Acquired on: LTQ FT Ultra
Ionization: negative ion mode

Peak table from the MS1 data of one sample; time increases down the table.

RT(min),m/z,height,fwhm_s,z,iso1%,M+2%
13.19,659.235,2.7e3,48,-,-,-
13.19,564.254,2.5e3,18,-,-,-
13.19,492.160,2.4e3,32,-,-,-
13.19,367.104,2.3e3,26,-,-,-
13.19,366.164,2.3e3,17,-,-,-
13.19,691.225,2.3e3,17,-,-,-
13.19,591.172,2.2e3,21,-,-,-
13.19,411.094,2.0e3,11,-,-,-
13.19,585.220,1.9e3,13,-,-,-
13.19,469.245,1.9e3,18,-,-,-
13.22,593.261,6.3e3,141,-,-,-
13.22,425.219,4.3e3,146,-,-,-
13.22,508.227,4.2e3,190,-,-,-
13.22,553.266,4.0e3,172,-,-,-
13.22,333.135,3.3e3,109,-,-,-
13.22,639.266,3.2e3,17,-,-,-
13.22,563.287,3.1e3,17,-,-,-
13.22,582.228,2.6e3,21,-,-,-
13.22,392.180,2.4e3,50,-,-,-
13.22,643.241,2.2e3,15,-,-,-
13.22,409.224,2.1e3,83,-,-,-
13.22,536.259,1.9e3,19,-,-,-
13.22,590.233,1.8e3,19,-,-,-
13.25,450.222,2.7e3,13,-,-,-
13.25,596.243,2.2e3,45,-,-,-
13.25,675.303,2.0e3,9,-,-,-
13.28,385.187,2.5e3,28,-,-,-
13.28,609.183,1.9e3,24,-,-,-
13.32,607.277,3.8e3,155,-,-,-
13.32,665.282,3.0e3,59,-,-,-
13.32,455.120,2.8e3,17,-,-,-
13.32,434.154,2.6e3,51,-,-,-
13.32,325.130,2.4e3,11,-,-,-
13.32,454.217,2.3e3,23,-,-,-
13.32,568.212,1.9e3,17,-,-,-
13.32,526.238,1.9e3,15,-,-,-
13.32,307.119,1.7e3,17,-,-,-
13.35,431.136,3.8e3,54,-,-,-
13.35,545.166,2.3e3,67,-,-,-
13.35,369.192,2.0e3,21,-,-,-
